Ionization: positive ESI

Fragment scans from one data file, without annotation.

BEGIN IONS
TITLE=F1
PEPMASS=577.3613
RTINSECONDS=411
577.3612 100
441.2360 35
396.1780 16
351.1207 11
END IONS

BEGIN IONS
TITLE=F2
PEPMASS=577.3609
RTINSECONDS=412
577.3608 100
END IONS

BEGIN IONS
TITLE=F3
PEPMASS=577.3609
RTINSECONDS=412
577.3611 100
441.2356 32
351.1199 19
396.1779 14
323.1246 2
END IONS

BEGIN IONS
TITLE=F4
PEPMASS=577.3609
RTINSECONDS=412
577.3610 100
441.2356 32
396.1779 14
351.1202 10
END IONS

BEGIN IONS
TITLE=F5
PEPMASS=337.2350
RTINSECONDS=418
337.2353 100
201.0525 50
277.2143 3
END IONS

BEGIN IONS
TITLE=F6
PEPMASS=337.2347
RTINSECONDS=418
337.2349 100
201.0523 84
END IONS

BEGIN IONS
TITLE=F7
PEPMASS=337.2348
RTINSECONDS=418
337.2351 100
201.0524 68
277.2139 4
END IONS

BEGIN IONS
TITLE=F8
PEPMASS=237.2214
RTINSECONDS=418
237.2214 100
219.2110 45
END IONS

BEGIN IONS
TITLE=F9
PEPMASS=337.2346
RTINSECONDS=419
337.2348 100
201.0523 69
END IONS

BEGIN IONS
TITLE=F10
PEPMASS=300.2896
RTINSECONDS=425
62.0603 100
300.2897 71
END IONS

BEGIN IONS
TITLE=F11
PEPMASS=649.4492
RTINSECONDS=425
649.4492 100
END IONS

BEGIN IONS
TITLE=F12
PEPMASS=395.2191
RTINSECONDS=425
259.0942 100
395.2184 31
END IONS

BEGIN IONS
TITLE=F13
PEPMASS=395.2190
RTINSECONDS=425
259.0942 100
395.2184 31
END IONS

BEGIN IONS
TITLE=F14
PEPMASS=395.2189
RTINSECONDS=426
341.2660 100
395.2190 61
342.2693 20
END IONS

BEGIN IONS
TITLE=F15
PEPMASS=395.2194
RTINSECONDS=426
259.0944 100
395.2188 31
END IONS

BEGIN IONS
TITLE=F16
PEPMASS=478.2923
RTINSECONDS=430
478.2919 100
342.1672 63
297.1094 21
END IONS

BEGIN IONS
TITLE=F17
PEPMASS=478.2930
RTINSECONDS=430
478.2929 100
342.1679 64
297.1101 21
END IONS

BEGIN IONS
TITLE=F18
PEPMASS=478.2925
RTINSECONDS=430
478.2924 100
END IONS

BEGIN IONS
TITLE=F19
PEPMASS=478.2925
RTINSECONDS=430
478.2922 100
342.1673 61
297.1096 21
END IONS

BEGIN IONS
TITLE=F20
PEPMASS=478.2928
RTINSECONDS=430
478.2924 100
342.1675 59
297.1097 20
END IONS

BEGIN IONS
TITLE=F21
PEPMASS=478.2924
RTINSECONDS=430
478.2920 100
342.1674 57
297.1096 20
END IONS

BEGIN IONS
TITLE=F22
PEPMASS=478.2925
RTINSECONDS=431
478.2919 100
342.1672 62
297.1094 21
END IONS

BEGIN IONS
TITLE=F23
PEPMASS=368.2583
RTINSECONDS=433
368.2583 100
END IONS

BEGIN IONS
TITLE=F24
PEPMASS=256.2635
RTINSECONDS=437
256.2635 100
END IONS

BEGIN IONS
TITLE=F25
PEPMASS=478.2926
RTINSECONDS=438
478.2913 100
342.1676 52
297.1098 8
END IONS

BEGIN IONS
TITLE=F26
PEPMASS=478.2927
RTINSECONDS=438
478.2919 100
342.1677 51
297.1098 9
END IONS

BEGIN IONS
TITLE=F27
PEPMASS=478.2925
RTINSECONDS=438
478.2914 100
342.1675 54
297.1097 9
END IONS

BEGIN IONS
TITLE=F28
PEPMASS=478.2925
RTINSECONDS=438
478.2926 100
END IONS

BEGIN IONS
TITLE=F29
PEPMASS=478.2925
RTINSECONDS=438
478.2918 100
342.1675 53
297.1097 10
END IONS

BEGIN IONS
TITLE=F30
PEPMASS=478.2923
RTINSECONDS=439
478.2913 100
342.1674 53
297.1096 9
END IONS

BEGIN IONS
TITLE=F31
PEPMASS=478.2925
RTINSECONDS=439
478.2910 100
342.1675 52
297.1095 9
END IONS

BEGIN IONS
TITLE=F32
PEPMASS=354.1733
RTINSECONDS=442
313.1468 100
331.1576 49
191.0010 42
205.0167 24
187.0061 21
311.1311 17
354.1741 17
176.9854 17
201.0217 13
END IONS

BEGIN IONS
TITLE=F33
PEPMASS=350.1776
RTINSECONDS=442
327.1615 100
309.1509 88
307.1353 19
350.1776 18
305.1197 6
325.1458 4
72.9371 3
END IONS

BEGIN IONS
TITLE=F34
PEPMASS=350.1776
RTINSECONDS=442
327.1617 100
309.1511 93
307.1355 19
350.1777 18
END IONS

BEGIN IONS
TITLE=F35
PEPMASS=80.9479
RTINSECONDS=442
80.9479 100
79.0542 25
END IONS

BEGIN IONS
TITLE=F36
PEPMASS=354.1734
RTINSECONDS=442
90.9768 100
350.1779 98
352.1782 88
255.2321 82
237.2215 60
323.2194 54
354.1735 33
345.2013 31
226.9516 24
172.9566 24
351.1810 19
140.0683 19
256.2354 15
158.9643 14
213.9831 12
324.2228 10
238.2248 9
174.9571 7
348.1825 6
174.9536 6
346.2046 6
215.9837 5
176.9530 4
217.9797 4
END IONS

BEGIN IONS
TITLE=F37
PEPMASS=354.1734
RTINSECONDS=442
313.1470 100
331.1579 47
191.0011 41
205.0168 23
187.0062 21
176.9855 18
311.1314 17
354.1737 16
201.0219 13
132.9958 9
172.9906 8
END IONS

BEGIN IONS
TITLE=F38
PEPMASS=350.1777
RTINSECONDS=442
327.1617 100
309.1511 88
307.1354 21
350.1775 18
305.1200 7
325.1458 5
72.9371 3
END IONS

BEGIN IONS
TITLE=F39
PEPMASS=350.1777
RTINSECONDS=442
327.1616 100
309.1511 89
307.1354 20
350.1773 18
END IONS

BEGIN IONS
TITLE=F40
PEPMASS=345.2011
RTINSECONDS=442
345.2016 100
217.0813 74
231.0968 65
END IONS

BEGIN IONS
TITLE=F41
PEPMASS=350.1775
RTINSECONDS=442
350.1777 100
90.9767 74
255.2319 74
237.2214 54
323.2192 52
172.9565 34
345.2011 24
80.9479 22
213.9830 17
140.0683 15
226.9515 14
256.2352 13
324.2227 10
174.9535 9
158.9642 9
82.9450 9
238.2247 9
174.9570 9
215.9835 6
348.1823 6
176.9527 5
217.9795 4
215.9795 2
END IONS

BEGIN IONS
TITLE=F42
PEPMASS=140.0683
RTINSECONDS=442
90.9767 100
140.0683 19
80.9479 17
END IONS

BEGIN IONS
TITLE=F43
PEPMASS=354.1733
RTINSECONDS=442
313.1470 100
331.1576 49
191.0010 45
205.0168 26
187.0061 21
311.1313 18
176.9854 18
354.1738 16
201.0217 15
132.9957 9
172.9906 9
219.0324 8
END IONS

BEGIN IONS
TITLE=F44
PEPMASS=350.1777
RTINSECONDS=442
327.1616 100
309.1510 91
307.1354 21
350.1773 18
305.1200 7
325.1459 4
72.9371 3
END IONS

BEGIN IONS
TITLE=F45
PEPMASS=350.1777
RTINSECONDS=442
327.1616 100
309.1510 94
307.1354 21
350.1778 17
END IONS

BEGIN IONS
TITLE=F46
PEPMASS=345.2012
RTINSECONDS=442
90.9767 100
255.2319 82
237.2214 56
323.2192 56
345.2012 29
226.9516 25
140.0683 19
158.9642 15
256.2352 13
324.2226 11
238.2247 9
215.9843 6
217.9796 4
END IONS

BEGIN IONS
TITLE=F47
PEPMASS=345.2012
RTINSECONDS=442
345.2017 100
217.0813 78
231.0969 71
END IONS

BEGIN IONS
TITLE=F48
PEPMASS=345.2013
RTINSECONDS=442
345.2018 100
217.0814 75
231.0970 69
END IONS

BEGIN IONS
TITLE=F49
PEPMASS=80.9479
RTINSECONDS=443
80.9479 100
79.0543 23
END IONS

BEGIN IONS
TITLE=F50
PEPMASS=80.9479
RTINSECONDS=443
80.9479 100
79.0542 25
END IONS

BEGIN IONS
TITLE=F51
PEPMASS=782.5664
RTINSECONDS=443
255.2319 100
350.1775 99
90.9767 84
352.1779 75
237.2213 73
323.2191 67
172.9565 46
782.5664 28
354.1732 28
345.2011 28
80.9479 26
351.1808 21
213.9830 21
780.5511 19
226.9515 18
140.0683 16
256.2351 16
353.1813 14
324.2225 13
238.2246 13
174.9535 12
82.9449 11
158.9642 11
174.9569 10
215.9835 7
348.1822 6
176.9527 6
752.5197 6
END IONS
